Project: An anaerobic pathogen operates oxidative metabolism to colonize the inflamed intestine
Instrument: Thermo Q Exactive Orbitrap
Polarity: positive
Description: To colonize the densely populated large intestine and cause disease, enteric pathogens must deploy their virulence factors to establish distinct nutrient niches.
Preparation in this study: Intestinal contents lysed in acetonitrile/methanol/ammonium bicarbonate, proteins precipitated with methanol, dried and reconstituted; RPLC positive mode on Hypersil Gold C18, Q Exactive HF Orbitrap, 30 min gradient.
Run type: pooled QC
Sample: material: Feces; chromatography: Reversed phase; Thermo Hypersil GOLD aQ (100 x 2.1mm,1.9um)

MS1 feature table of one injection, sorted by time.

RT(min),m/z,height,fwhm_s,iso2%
2.48,204.087,3.7e5,6,-
2.50,118.086,2.2e6,24,-
2.50,243.098,2.0e6,6,-
2.50,265.080,1.1e6,6,-
2.50,215.139,1.0e6,36,-
2.50,332.685,7.8e5,6,-
2.50,117.055,5.2e5,6,-
2.50,188.092,4.0e5,7,-
2.50,204.123,4.0e5,6,-
2.50,426.151,3.8e5,6,-
2.50,331.197,3.8e5,7,-
2.50,99.044,3.6e5,7,-
2.50,81.034,3.4e5,6,-
2.53,267.134,1.9e6,6,-
2.53,294.181,8.7e5,7,-
2.53,674.263,4.7e5,7,-
2.53,347.156,4.4e5,7,-
2.53,415.171,4.0e5,12,-
2.53,579.240,3.4e5,6,-
2.53,211.108,3.4e5,6,-
2.55,410.138,1.1e6,6,-
2.55,279.134,8.2e5,6,-
2.55,288.143,6.9e5,6,-
2.55,549.215,3.3e5,6,-
2.58,414.202,9.3e5,6,-
2.58,245.150,3.5e5,18,-
2.58,217.118,3.4e5,6,-
2.58,433.193,3.4e5,6,-
2.58,285.145,3.1e5,6,-
2.58,327.155,3.0e5,6,-
2.60,281.113,8.0e5,6,-
2.60,100.112,7.6e5,6,-
2.60,432.245,7.3e5,6,-
2.60,243.134,5.9e5,6,-
2.60,375.187,4.7e5,8,-
2.60,277.140,4.0e5,6,-
2.63,297.108,1.5e6,8,-
2.63,431.250,1.0e6,6,-
2.63,98.512,8.5e5,37,-
2.63,212.092,4.9e5,8,-
2.63,318.202,3.3e5,6,-
2.63,268.129,3.3e5,6,-
2.65,260.161,1.0e6,6,-
2.65,561.288,3.3e5,6,-
2.68,218.096,1.2e6,5,-
2.68,276.108,1.1e6,8,-
2.68,201.147,1.0e6,6,-
2.68,426.223,6.8e5,6,-
2.68,361.172,5.2e5,8,-
2.68,245.096,4.6e5,6,-
2.68,401.287,4.4e5,6,-
2.71,346.161,2.5e6,6,-
2.71,368.143,9.7e5,8,-
2.71,197.129,9.7e5,5,-
2.71,328.187,7.9e5,6,-
2.71,393.250,5.8e5,8,-
2.71,90.526,5.2e5,106,-
2.71,276.156,3.2e5,8,-
2.71,330.130,3.1e5,6,-
2.73,362.156,1.9e6,6,-
2.76,279.101,1.0e6,6,-
2.76,348.177,5.2e5,8,-
2.76,290.069,4.1e5,6,-
2.76,311.135,3.9e5,6,-
2.76,209.092,3.7e5,6,-
2.76,385.172,3.5e5,21,-
2.76,162.998,3.3e5,188,-
2.76,462.219,3.2e5,9,-
2.78,231.134,2.2e6,7,-
2.78,419.177,9.1e5,7,-
2.78,322.187,7.4e5,6,-
2.78,419.243,6.2e5,6,-
2.78,210.126,6.2e5,6,-
2.78,109.092,4.6e5,6,-
2.81,113.964,7.5e5,24,-
2.81,317.164,5.9e5,6,-
2.81,318.166,5.1e5,8,-
2.83,118.086,2.3e6,7,-
2.83,154.050,1.5e6,7,-
2.83,100.076,1.3e6,7,-
2.83,272.124,1.0e6,5,-
2.83,328.139,5.6e5,19,-
2.83,304.150,5.0e5,7,-
2.83,318.202,3.3e5,10,-
2.85,331.165,2.0e6,6,-
2.85,188.068,1.5e6,6,-
2.85,166.094,1.3e6,6,-
2.85,166.079,1.3e6,7,-
2.85,131.049,1.3e6,6,-
2.85,166.078,1.1e6,7,-
2.85,149.060,1.1e6,6,-
2.85,107.049,8.1e5,6,-
2.85,375.187,8.1e5,6,-
2.85,289.092,6.7e5,6,-
2.85,290.171,5.6e5,8,-
2.85,91.054,5.4e5,6,-
2.85,81.521,5.1e5,22,-
2.85,394.127,5.0e5,9,-
2.85,168.091,5.0e5,6,-
2.85,166.098,4.3e5,6,-
2.87,166.095,1.3e6,7,-
2.87,288.192,7.5e5,4,-
2.87,382.143,6.1e5,7,59
2.87,257.113,5.5e5,6,-
2.87,449.188,5.1e5,12,-
2.87,166.075,4.9e5,7,-
2.87,76.039,4.2e5,307,-
2.87,166.100,3.4e5,7,-
2.87,166.070,3.2e5,7,-
2.90,231.145,1.2e6,7,-
2.90,260.092,9.7e5,6,-
2.90,263.117,6.7e5,7,-
2.90,134.081,5.9e5,314,-
2.90,362.156,4.3e5,7,-
2.90,293.113,3.1e5,6,-
2.92,187.144,1.9e6,6,-
2.92,373.281,8.8e5,6,-
2.92,426.223,5.1e5,6,-
2.92,291.155,3.6e5,7,-
2.95,158.961,4.4e5,203,-
2.95,451.149,3.5e5,6,-
2.95,189.069,3.4e5,10,-
2.95,261.145,3.4e5,8,-
2.95,368.145,3.2e5,6,-
2.97,118.086,2.2e6,15,-
2.97,318.166,9.5e5,8,-
2.97,290.150,4.6e5,8,-
3.00,311.124,1.2e6,6,-
3.00,324.172,8.8e5,6,-
3.00,106.086,5.9e5,201,-
3.00,285.156,5.8e5,7,-
3.00,398.156,4.1e5,7,-
3.00,511.292,3.2e5,11,-
3.02,374.198,6.9e5,6,-
3.02,431.201,5.1e5,6,-
3.02,303.166,3.9e5,7,-
3.02,447.208,3.5e5,6,-
3.05,200.092,1.6e6,6,-
3.05,100.076,1.1e6,9,-
3.05,213.123,9.5e5,6,-
3.05,160.097,7.9e5,7,-
3.05,224.092,6.6e5,6,-
3.05,304.187,4.6e5,7,-
3.07,187.144,1.4e6,6,-
3.07,279.098,1.3e6,7,-
3.07,373.281,4.8e5,6,-
3.07,204.087,3.8e5,6,-
3.10,439.219,3.2e5,6,-
3.12,315.170,1.4e6,6,10
3.12,336.155,1.2e6,6,-
3.12,113.964,7.0e5,17,-
3.12,348.177,5.0e5,12,-
3.12,376.172,3.7e5,6,-
3.12,361.077,3.6e5,8,-
3.15,342.130,5.9e5,9,-
3.15,151.039,4.8e5,8,-
3.15,334.161,4.6e5,6,-
3.17,118.086,2.1e6,12,-
3.17,302.171,5.8e5,6,-
3.17,219.088,4.9e5,6,-
3.17,290.171,3.8e5,13,-
3.20,295.129,2.1e6,6,-
3.20,550.272,7.8e5,6,-
3.20,290.160,3.9e5,6,-
3.20,174.124,3.6e5,6,-
3.23,256.118,5.1e5,8,-
3.23,481.575,4.7e5,8,-
3.23,238.107,3.7e5,8,-
3.25,304.150,1.0e6,6,-
3.25,271.129,9.2e5,6,-
3.25,288.192,3.9e5,6,-
3.25,319.129,3.7e5,6,-
3.28,246.145,2.0e6,7,-
3.28,442.230,6.2e5,7,-
3.28,250.032,5.2e5,6,-
3.28,353.180,3.9e5,6,-
3.28,258.218,3.1e5,5,-
3.30,260.161,2.3e6,7,-
3.30,425.239,2.0e6,6,-
3.30,331.198,1.5e6,6,-
3.30,302.177,1.2e6,4,-
3.30,249.127,9.3e5,6,-
3.30,267.147,8.8e5,4,-
3.30,201.171,7.3e5,6,-
3.30,420.123,6.1e5,6,-
3.30,286.176,6.1e5,7,-
3.30,332.182,5.0e5,6,-
3.30,213.123,3.5e5,6,-
3.30,301.151,3.1e5,6,-
3.33,281.150,1.3e6,6,-
3.33,486.246,7.1e5,6,-
3.33,132.102,3.5e5,6,-
3.35,362.156,2.7e6,6,3
3.35,439.677,1.3e6,6,-
3.35,324.155,5.5e5,7,-
3.37,294.181,1.7e6,6,-
3.37,363.141,8.6e5,6,-
3.37,348.140,5.8e5,7,-
3.37,281.107,5.7e5,6,-
3.37,408.114,4.0e5,6,-
3.40,242.100,2.2e6,8,-
3.40,118.086,2.1e6,27,-
3.40,212.149,1.3e6,6,-
3.40,217.105,9.0e5,6,-
3.40,201.147,7.5e5,6,-
3.40,113.964,7.0e5,19,-
3.40,462.214,3.1e5,5,-
3.42,367.205,2.7e6,6,5
3.42,85.085,1.6e6,6,-
3.42,384.115,1.4e6,6,-
3.42,196.097,8.7e5,6,-
3.42,274.176,5.2e5,6,-
3.42,318.166,4.2e5,8,-
3.42,476.199,3.2e5,10,-
3.42,471.911,3.1e5,6,-
3.45,316.187,7.7e5,7,-
3.45,318.202,7.2e5,6,-
3.45,208.061,5.6e5,4,-
3.45,330.166,5.3e5,6,-
3.47,368.145,9.0e5,6,-
3.47,158.081,8.4e5,13,-
3.47,421.134,5.7e5,6,-
3.47,320.182,4.7e5,6,-
3.47,344.182,3.9e5,12,-
3.47,362.192,3.3e5,7,-
3.47,260.113,3.1e5,6,-
3.50,173.165,5.3e5,6,-
3.52,376.172,5.2e5,6,-
3.52,412.165,3.9e5,9,-
3.52,263.103,3.9e5,6,-
3.55,143.118,6.0e5,6,-
3.55,336.202,3.8e5,6,-
3.55,449.224,3.7e5,6,-
3.55,343.161,3.6e5,7,-
3.55,132.102,3.3e5,7,-
3.55,258.661,3.3e5,6,-
3.57,416.287,6.0e5,6,-
3.57,229.658,5.7e5,7,-
3.57,304.187,5.2e5,9,-
3.57,208.647,4.6e5,6,-
3.57,448.204,4.4e5,6,-
3.57,458.309,3.4e5,7,-
3.59,247.129,1.6e6,6,-
3.59,259.171,1.0e6,4,-
3.59,362.156,8.2e5,6,-
3.59,243.134,7.9e5,6,-
3.59,342.156,4.8e5,6,-
3.59,322.176,4.4e5,6,-
3.59,463.204,3.9e5,6,-
3.59,397.245,3.3e5,6,-
3.62,98.512,8.1e5,25,-
3.62,318.166,5.5e5,6,-
3.62,362.192,5.4e5,5,-
3.62,253.118,5.3e5,10,-
3.62,90.526,5.1e5,212,-
3.64,246.145,2.5e6,6,-
3.64,290.171,1.2e6,4,-
3.64,284.124,8.5e5,6,-
3.64,373.281,7.8e5,4,-
3.64,196.097,7.2e5,6,-
3.64,176.071,5.6e5,6,-
3.64,266.505,3.0e5,6,-
3.67,187.144,1.8e6,4,-
3.67,217.064,9.9e5,8,-
3.67,189.069,7.0e5,6,-
3.67,419.177,6.9e5,6,-
3.67,331.198,6.3e5,5,-
3.67,317.182,5.7e5,6,-
3.67,167.045,5.1e5,6,-
3.67,490.161,3.6e5,6,-
3.67,265.177,3.3e5,5,-
3.69,237.123,2.6e6,6,-
3.69,309.145,3.5e5,6,-
3.69,299.124,3.0e5,6,-
3.72,260.161,2.2e6,8,-
3.72,181.050,5.3e5,6,-
3.72,391.087,3.4e5,6,-
3.75,85.085,1.5e6,9,-
3.75,237.160,1.3e6,6,-
3.75,223.108,1.2e6,6,-
3.75,395.156,5.7e5,6,-
3.77,356.120,2.1e6,5,-
3.77,238.094,1.7e6,5,-
3.77,274.176,9.4e5,9,-
3.77,361.172,8.1e5,8,-
3.77,295.165,7.6e5,6,-
3.80,118.086,2.0e6,11,-
3.80,307.165,1.8e6,6,-
3.80,113.964,6.4e5,11,-
3.80,242.186,5.7e5,5,-
3.82,249.127,1.6e6,6,-
3.82,348.177,7.4e5,9,23
3.82,556.236,4.2e5,5,-
3.85,307.140,1.5e6,5,-
3.85,220.118,5.4e5,8,-
3.85,304.150,5.0e5,8,-
3.85,347.192,3.6e5,6,-
3.87,375.224,3.4e5,6,-
3.90,406.201,4.6e5,6,-
3.92,208.061,1.4e6,6,-
3.92,338.171,1.0e6,4,-
3.92,300.192,8.0e5,6,-
3.92,242.186,7.4e5,5,-
3.92,113.964,6.7e5,26,-
3.92,230.042,6.6e5,6,-
3.92,391.207,5.7e5,9,-
3.92,222.113,5.5e5,6,-
3.92,295.165,4.4e5,6,-
3.92,240.084,4.1e5,9,-
3.92,130.050,3.9e5,5,-
3.92,190.050,3.4e5,6,-
3.95,216.102,1.2e6,6,-
3.95,425.239,5.5e5,6,-
3.95,132.102,4.1e5,9,-
3.95,520.225,4.0e5,6,-
3.97,332.182,7.1e5,6,-
3.97,491.199,6.9e5,8,-
3.97,318.166,6.2e5,7,-
3.97,226.108,4.1e5,8,-
3.97,432.246,3.3e5,8,-
4.00,315.166,1.2e6,6,-
4.00,340.187,3.8e5,4,-
4.02,201.147,1.5e6,5,-
4.02,416.287,7.1e5,6,-
4.02,208.647,5.9e5,6,-
4.02,477.215,3.7e5,6,-
4.02,327.154,3.1e5,6,-
4.05,375.224,5.8e5,6,-
4.05,267.168,5.3e5,6,-
4.05,273.145,5.1e5,5,-
4.05,666.278,4.1e5,5,-
4.07,243.134,1.2e6,6,-
4.07,376.172,7.6e5,9,-
4.10,368.229,2.1e6,6,-
4.10,255.134,1.3e6,6,-
4.10,364.223,8.3e5,5,-
4.10,433.193,6.0e5,9,-
4.10,378.103,5.6e5,6,-
4.10,151.039,5.3e5,6,-
4.10,361.077,5.0e5,6,-
4.10,237.123,4.8e5,6,-
4.10,317.182,4.6e5,11,-
4.10,127.039,4.0e5,7,-
4.10,105.070,3.5e5,6,-
4.12,304.150,8.9e5,8,-
4.12,432.245,3.7e5,6,-
4.12,361.172,3.7e5,6,-
4.12,157.086,3.5e5,6,-
4.12,170.081,3.4e5,6,-
4.15,345.130,2.0e6,6,-
4.15,387.187,1.0e6,9,-
4.15,377.145,4.5e5,6,-
4.15,347.192,3.7e5,6,-
4.15,226.071,3.4e5,9,-
4.15,493.215,3.2e5,8,-
4.17,257.173,1.7e6,6,-
4.17,513.340,1.5e6,6,-
4.17,369.177,4.2e5,12,-
4.17,403.230,3.1e5,8,-
4.20,118.086,2.0e6,21,-
4.20,364.223,1.1e6,5,-
4.20,265.145,5.5e5,5,-
4.20,390.191,3.9e5,7,-
4.22,270.192,1.1e6,4,-
4.25,318.166,2.3e6,6,-
4.25,222.087,1.4e6,5,-
4.25,269.111,6.8e5,6,-
4.25,290.171,6.0e5,8,-
4.25,302.171,4.8e5,11,-
4.25,491.199,4.6e5,8,-
4.25,332.218,4.4e5,15,-
4.25,472.241,3.2e5,6,-
4.27,308.197,2.2e6,6,-
4.27,147.044,4.8e5,6,-
4.27,296.135,4.5e5,5,-
4.27,286.140,3.4e5,5,-
4.27,265.177,3.1e5,9,-
4.30,325.139,1.9e6,6,-
4.30,406.209,7.6e5,6,-
4.30,313.122,4.2e5,6,-
4.30,337.150,3.3e5,6,-
4.33,204.136,1.4e6,6,-
4.33,367.150,6.7e5,11,-
4.33,407.265,6.4e5,6,-
4.33,230.660,3.5e5,8,-
4.35,387.703,6.4e5,6,-
4.35,391.207,4.5e5,8,-
4.38,270.192,2.3e6,6,-
4.38,206.045,1.2e6,6,-
4.40,532.288,2.3e6,5,-
4.40,304.150,2.0e6,6,-
4.40,345.213,9.6e5,6,-
4.40,204.066,6.4e5,6,-
4.40,304.177,5.7e5,5,-
4.40,271.505,4.4e5,6,-
4.40,135.102,3.4e5,6,-
4.43,266.648,2.1e6,5,-
4.43,280.166,5.8e5,8,-
4.43,275.124,4.9e5,5,-
4.43,406.753,3.8e5,6,-
